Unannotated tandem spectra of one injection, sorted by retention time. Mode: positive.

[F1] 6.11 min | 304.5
strong (>30%): 182.3 304.5
medium (5-30%): 82.1 105.1 150.2
weak (<5%): 183.3

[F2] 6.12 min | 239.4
strong (>30%): 165.3 221.4 239.4
medium (5-30%): 239.4
weak (<5%): 239.3

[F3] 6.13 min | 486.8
strong (>30%): 114.2 173.5 228.4 341.6 468.8 486.8
medium (5-30%): 96.2 173.5 209.4 229.4 245.4 257.4 289.5 342.6 355.6 358.6 469.8 486.8

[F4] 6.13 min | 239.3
strong (>30%): 165.3 221.4 239.4
medium (5-30%): 239.3 239.4

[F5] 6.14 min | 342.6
strong (>30%): 103.2
medium (5-30%): 105.1 147.2 155.2 163.2 173.5 325.5 342.6
weak (<5%): 117.2 209.3 342.5

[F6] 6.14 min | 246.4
strong (>30%): 193.3 211.3
medium (5-30%): 71.1 81.2 95.2 121.2 125.2 154.3 165.3 173.5 177.1 183.3 186.3 246.4 246.4 246.4
weak (<5%): 173.5

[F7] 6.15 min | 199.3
strong (>30%): 74.2 199.4
medium (5-30%): 55.1 56.0 83.2 93.2 97.2 100.2 111.2 115.1 136.1 138.1 139.2 159.1 181.3
weak (<5%): 55.1 107.2 109.2

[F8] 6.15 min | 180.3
strong (>30%): 180.3
medium (5-30%): 57.0 114.1 117.1 120.2 123.2 137.2 152.3 180.3
weak (<5%): 58.0 93.2 98.1 99.1 139.2 140.1 173.5 180.2 180.3

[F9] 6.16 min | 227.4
strong (>30%): 93.2 109.2 123.2 127.2 151.3 209.4
medium (5-30%): 71.1 81.2 95.2 97.2 99.1 99.2 107.2 120.1 125.2 149.3 164.1 191.3

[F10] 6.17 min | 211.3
strong (>30%): 115.1 129.1 193.4 211.4
medium (5-30%): 71.1 81.2 95.2 109.2 123.2 125.2 138.1 147.1 147.3 151.3 170.1 173.5 193.3 211.3

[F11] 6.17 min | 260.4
strong (>30%): 166.3 184.3
medium (5-30%): 96.2 99.1 100.1 119.2 120.2 123.2 124.2 138.2 148.2 156.3 165.3 173.5 183.3 244.4

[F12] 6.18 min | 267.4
strong (>30%): 267.4 267.5
medium (5-30%): 71.1 81.2 95.2 99.1 109.2 149.2 173.5 192.3 209.3 231.4 249.4 249.4 267.4 267.5
weak (<5%): 64.0 182.0

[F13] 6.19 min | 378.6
strong (>30%): 232.3 250.3 306.5 378.6
medium (5-30%): 71.2 173.5 206.4 234.4 252.4 270.4 270.4 288.4 337.4 378.6 378.6
weak (<5%): 105.1 307.5

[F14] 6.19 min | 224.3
strong (>30%): 93.2 114.1 160.1 165.2 224.4
medium (5-30%): 58.1 60.1 73.0 79.1 91.1 121.2 132.1 142.1 155.1 156.1 183.2 193.3
weak (<5%): 119.2

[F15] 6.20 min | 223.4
strong (>30%): 114.1 142.1 192.3
medium (5-30%): 57.0 70.1 73.0 79.1 93.2 98.1 121.2 122.2 132.1 155.1 160.1 164.3 165.2 201.2 223.4

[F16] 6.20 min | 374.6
strong (>30%): 88.2 156.3 174.3 374.6
medium (5-30%): 100.2 110.2 130.2 138.2 173.5 175.3 284.5 302.5 356.6
weak (<5%): 112.2 114.2 338.6

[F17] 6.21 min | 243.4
strong (>30%): 95.2 99.1 119.2 123.2 165.3 183.3
medium (5-30%): 71.1 81.2 93.2 97.2 125.2 127.2 137.2 141.2 147.2 155.3

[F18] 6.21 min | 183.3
strong (>30%): 99.1 114.1 123.2 183.3
medium (5-30%): 71.1 81.2 95.2 97.2 119.1 119.2 125.2 127.2 132.1 137.2 147.2 155.3 165.3 173.5

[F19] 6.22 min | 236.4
strong (>30%): 204.3 236.4
medium (5-30%): 106.2 176.3
weak (<5%): 93.1 120.2 195.3 218.4 236.4 236.4

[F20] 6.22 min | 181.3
strong (>30%): 181.3
medium (5-30%): 83.1 117.1 138.3 140.1 181.3
weak (<5%): 58.0 67.1 79.1 99.1 112.1 118.1 124.2 125.2 127.1 152.3 173.5

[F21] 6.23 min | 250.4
strong (>30%): 250.4
medium (5-30%): 59.1 101.2 164.3 173.5 204.4 232.3 232.4 250.4 250.4
weak (<5%): 87.1 92.6 150.3 186.1 204.1 209.2 232.4 234.4

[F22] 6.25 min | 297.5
strong (>30%): 297.5
medium (5-30%): 125.2 251.5 256.5
weak (<5%): 95.1 95.2 106.2 109.2 173.5 197.3 210.0 276.2 279.4 279.5 279.5 297.4 297.5 297.5

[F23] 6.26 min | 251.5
strong (>30%): 59.1 222.4 234.4 251.5
medium (5-30%): 57.1 81.2 107.2 109.2 117.2 121.2 170.1 173.5 204.4 206.4 206.4 208.4 251.4

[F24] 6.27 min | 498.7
strong (>30%): 283.4 301.5
medium (5-30%): 163.3 173.5 181.3 191.3 227.4 228.4 284.4 302.5

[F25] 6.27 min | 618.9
strong (>30%): 259.4
medium (5-30%): 125.2 173.5 173.6 203.3 227.4 260.4 277.4 359.4
weak (<5%): 153.2 171.3 189.3

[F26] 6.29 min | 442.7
strong (>30%): 245.4
medium (5-30%): 83.2 111.2 139.2 157.2 175.3 189.3 213.3 231.4 246.4 263.4

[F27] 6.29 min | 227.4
strong (>30%): 109.2 123.2 125.2 127.2 151.3 209.4
medium (5-30%): 69.1 71.1 93.2 97.2 99.1 99.2 120.1 121.2 133.2 149.3 173.3 191.3

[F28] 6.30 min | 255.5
strong (>30%): 115.2 255.5
medium (5-30%): 95.2 123.2 141.2

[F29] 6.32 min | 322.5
strong (>30%): 264.5 306.5
medium (5-30%): 59.1 97.2 100.2 115.2 119.2 173.5 180.3 266.4 288.5 307.5
weak (<5%): 107.2 136.2 140.1 212.3 296.1 307.5

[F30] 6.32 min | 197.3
strong (>30%): 107.2 133.2 135.3 161.3 179.3 197.3
medium (5-30%): 91.1 93.2 95.1 105.2 109.2 119.2 151.3
weak (<5%): 121.2

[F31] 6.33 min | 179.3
strong (>30%): 179.3 179.3
medium (5-30%): 105.2 107.2 115.1 133.2 161.3 173.5 179.2
weak (<5%): 56.0 67.1 91.1 93.2 107.2 119.2 136.2 138.1 150.3

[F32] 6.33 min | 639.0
strong (>30%): 95.1 147.2 173.5
medium (5-30%): 77.1 121.2 131.6 145.2 171.3 173.5 186.7 191.3 192.3 207.0 235.3 524.7 585.9 586.9 639.0

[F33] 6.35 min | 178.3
strong (>30%): 117.1 140.1 140.2
medium (5-30%): 55.1 58.0 84.1 98.2 110.2 173.5
weak (<5%): 67.1 124.2

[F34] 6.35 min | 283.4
strong (>30%): 72.1 238.3 283.4
medium (5-30%): 81.2 89.2 103.1 145.2 163.2 163.3 173.5 181.3 190.3 195.3 209.3 239.3 265.4 283.5 283.5

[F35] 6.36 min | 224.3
strong (>30%): 93.2 114.1 165.2 224.4
medium (5-30%): 58.1 60.1 73.0 79.1 91.1 119.2 121.2 132.1 142.1 155.1 160.1 183.2
weak (<5%): 57.0 95.1

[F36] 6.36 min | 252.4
strong (>30%): 220.4 252.4
medium (5-30%): 59.1 122.2 192.3 234.4
weak (<5%): 109.2 173.5 193.3 234.4 252.4

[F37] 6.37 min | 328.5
strong (>30%): 328.5
medium (5-30%): 99.1 227.3 252.4 270.4 270.5 282.5 328.6
weak (<5%): 86.2 173.5 183.3 225.4 252.4 265.1 310.5 310.5 328.4 328.5

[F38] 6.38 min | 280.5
strong (>30%): 262.4 280.5
medium (5-30%): 227.4 245.4 262.5 280.4 280.5
weak (<5%): 97.2 125.2 171.3 173.5 189.3 204.3 219.3 220.3 234.4 248.4 280.4

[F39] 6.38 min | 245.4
strong (>30%): 55.1 83.2 97.2 107.2 125.2 189.3 227.4 245.4
medium (5-30%): 57.1 67.1 69.1 79.1 81.2 115.1 135.2 171.3 173.5 245.4

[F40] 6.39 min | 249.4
strong (>30%): 190.3 204.3
medium (5-30%): 162.3 232.3 249.4
weak (<5%): 176.3

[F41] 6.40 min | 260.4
strong (>30%): 154.3 186.3 260.4 260.5
medium (5-30%): 109.2 119.2 123.2 133.2 137.2 151.3 161.3 173.5 179.3 183.3 189.3 260.4

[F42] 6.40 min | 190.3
strong (>30%): 149.2 190.3 190.3
medium (5-30%): 95.1 106.1 121.1 121.2 134.2 149.1 162.3 167.2 173.5 190.2 190.3
weak (<5%): 91.0 138.9 141.8 172.2

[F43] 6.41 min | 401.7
strong (>30%): 89.1 133.2 173.5 177.3
medium (5-30%): 73.1 80.1 87.1 102.2 124.2 129.2 155.3 199.3 201.3 221.4 384.6 401.6 401.6
weak (<5%): 280.2

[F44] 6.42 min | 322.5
strong (>30%): 304.5 322.5
medium (5-30%): 322.6
weak (<5%): 115.2 136.2 150.2 152.2 173.5 178.3 246.4 276.5 286.5 290.5 305.5

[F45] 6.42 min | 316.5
strong (>30%): 99.1 281.4
medium (5-30%): 71.1 163.2 165.3 173.5 203.3 221.3 245.4 263.4 316.5 316.5 316.5 316.6
weak (<5%): 249.4 316.5

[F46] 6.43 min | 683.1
strong (>30%): 95.1 147.2 191.3
medium (5-30%): 89.1 118.1 121.2 145.2 165.2 173.5 173.5 189.3 235.3 469.8 630.0 631.0 683.1
weak (<5%): 148.2 679.7

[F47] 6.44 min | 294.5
strong (>30%): 230.3 258.4 294.5
medium (5-30%): 69.1 87.1 105.2 146.8 173.5 178.3 191.3 194.3 212.4 231.3 259.4 276.4 276.5 277.4 294.5

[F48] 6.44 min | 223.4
strong (>30%): 114.1 142.1 223.4
medium (5-30%): 57.0 58.1 70.1 72.2 79.1 93.2 98.1 121.2 132.1 155.1 156.1 160.1 164.3 165.2 206.4

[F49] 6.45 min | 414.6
strong (>30%): 303.4 352.5 414.6
medium (5-30%): 173.5 257.4 285.4 304.4 353.5 369.5 379.5 380.5 397.6
weak (<5%): 173.5 197.2 370.6 370.6 381.5 385.9

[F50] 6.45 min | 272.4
strong (>30%): 195.3 237.3 255.4 272.4
medium (5-30%): 68.1 86.2 101.2 107.2 111.2 129.2 173.5 177.3 191.3 219.3 237.4 255.4 267.1 272.4

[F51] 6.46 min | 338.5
strong (>30%): 260.4 288.4 306.4 320.5 338.5 338.5
medium (5-30%): 73.6 94.2 173.5 192.3 246.4 289.4 307.4 320.5 338.6 338.6
weak (<5%): 123.9 138.9

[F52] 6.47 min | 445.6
strong (>30%): 445.6
medium (5-30%): 173.5 445.7
weak (<5%): 74.5 85.2 89.7 103.6 115.9 123.2 158.7 164.2 167.4 173.5 175.1 219.1 283.3 408.3 414.6

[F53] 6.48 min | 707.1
strong (>30%): 382.6 544.9 707.1
medium (5-30%): 173.5 383.6 545.9

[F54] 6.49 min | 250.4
strong (>30%): 220.4
medium (5-30%): 59.1 108.2 126.1 150.2 173.5 192.3 193.3 234.4
weak (<5%): 121.2 122.2 123.2 136.2 147.2 152.3 154.6 211.6

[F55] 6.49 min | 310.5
strong (>30%): 59.1 103.2 173.3
medium (5-30%): 87.1 115.2 135.2 161.3 161.3 173.5 179.3 209.3 237.3 292.5 310.5 310.5
weak (<5%): 310.5

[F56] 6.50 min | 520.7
strong (>30%): 203.3 259.4 260.4 486.7
medium (5-30%): 97.2 125.2 126.2 173.5 173.5 189.3 204.3 227.4 228.4 245.4 246.4 261.4 277.4 487.7

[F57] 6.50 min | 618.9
strong (>30%): 259.4
medium (5-30%): 125.2 189.3 203.3 227.4 245.4 260.4 277.4

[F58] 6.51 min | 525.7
strong (>30%): 173.5 299.4
medium (5-30%): 71.5 76.7 92.7 109.0 127.8 135.8 155.5 173.6 214.1 273.6 293.8 300.4 364.6 494.6 507.7 525.7

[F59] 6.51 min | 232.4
strong (>30%): 214.4 232.4
medium (5-30%): 106.1 110.2 158.3 162.3 163.3 172.3 173.5 186.3
weak (<5%): 120.2 134.2 136.2 150.1 168.1 174.3 176.3 204.4

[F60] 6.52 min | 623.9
strong (>30%): 623.9
medium (5-30%): 173.5 461.7
weak (<5%): 116.0 133.2 173.5 173.5 238.9 285.9 299.4 311.0 442.9 462.7 470.4 505.7 519.0 603.5 623.8

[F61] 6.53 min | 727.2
strong (>30%): 147.2 173.5
medium (5-30%): 95.1 121.2 145.2 173.6 189.3 191.3 235.3 674.1 675.1 727.2
weak (<5%): 89.1 148.2 165.2 173.5 369.7 434.4

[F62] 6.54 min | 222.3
strong (>30%): 58.1 119.2 135.2 178.3 222.3 222.4 222.4
medium (5-30%): 91.1 112.1 118.2 140.1 163.2 173.5 203.3 204.4 204.4 205.4 222.4

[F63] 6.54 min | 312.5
strong (>30%): 59.1 103.2
medium (5-30%): 91.1 139.2 149.2 161.3 197.3 294.5 295.5 312.5 312.6
weak (<5%): 100.2 173.5 238.4

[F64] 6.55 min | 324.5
strong (>30%): 306.5 324.5
medium (5-30%): 59.1 100.2 115.2 163.2 173.5 179.3 212.3 288.5 307.5 324.5
weak (<5%): 69.1 95.1 109.2 274.4

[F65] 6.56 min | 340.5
strong (>30%): 294.5 340.5
medium (5-30%): 74.1 80.1 87.1 95.2 133.2 161.3 166.3 175.3 202.3 203.3 207.3 234.4 262.4 295.5 308.5

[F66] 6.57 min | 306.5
strong (>30%): 288.5 306.5
medium (5-30%): 137.2 162.3 171.3 173.5 265.4 270.5 289.5
weak (<5%): 146.2 274.4

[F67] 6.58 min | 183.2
strong (>30%): 99.1 114.1 119.1 123.2 132.1 142.1 183.4
medium (5-30%): 60.0 73.0 95.2 97.2 125.2 151.2 155.1 160.1 165.3 173.5 183.3

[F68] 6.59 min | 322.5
strong (>30%): 322.5
medium (5-30%): 260.5 276.5 304.5 322.6
weak (<5%): 87.1 115.2 122.2 136.2 173.5 173.5 178.3 208.4 220.4 258.4 305.5

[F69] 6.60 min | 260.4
strong (>30%): 207.3 225.4 260.5
medium (5-30%): 99.1 107.2 137.2 149.2 173.5 228.4 260.4
weak (<5%): 71.1 165.3 165.3 183.3 189.3 211.3

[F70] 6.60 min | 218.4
strong (>30%): 218.4
medium (5-30%): 70.1 88.2 106.2 115.1 177.1 200.4
weak (<5%): 56.0 57.1 71.2 97.1 102.2 151.2 155.3 173.5 195.2 218.3 218.4

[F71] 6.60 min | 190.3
strong (>30%): 149.2 190.3
medium (5-30%): 106.1 121.1 121.2 131.1 146.9 147.3 149.1 150.1 167.2 173.5 190.3 190.3
weak (<5%): 146.8 146.9 147.2 149.3

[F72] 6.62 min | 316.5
strong (>30%): 99.1 183.3
medium (5-30%): 119.2 123.2 165.3 184.3
weak (<5%): 155.3

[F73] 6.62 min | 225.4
strong (>30%): 71.1 99.1 183.3 207.3
medium (5-30%): 93.2 107.2 109.2 114.1 118.1 123.2 123.2 137.2 149.2 165.3 167.3 225.4 225.4 225.4

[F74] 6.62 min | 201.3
strong (>30%): 138.2 169.2 184.2 186.2 201.3
medium (5-30%): 99.1 123.2 123.2 151.2 154.2 171.2
weak (<5%): 95.2 105.2 132.1 168.2 173.5 183.3 201.3

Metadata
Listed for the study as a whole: Synechococcus, environmental samples
Instrument: Orbitrap ID-X
Method: Orbitrap ID-X, positive mode, MS2
Material: algal extract
Extract: PPL solid-phase extraction
Title: DOM Interlab-LCMS 2021 - lab13
Accession: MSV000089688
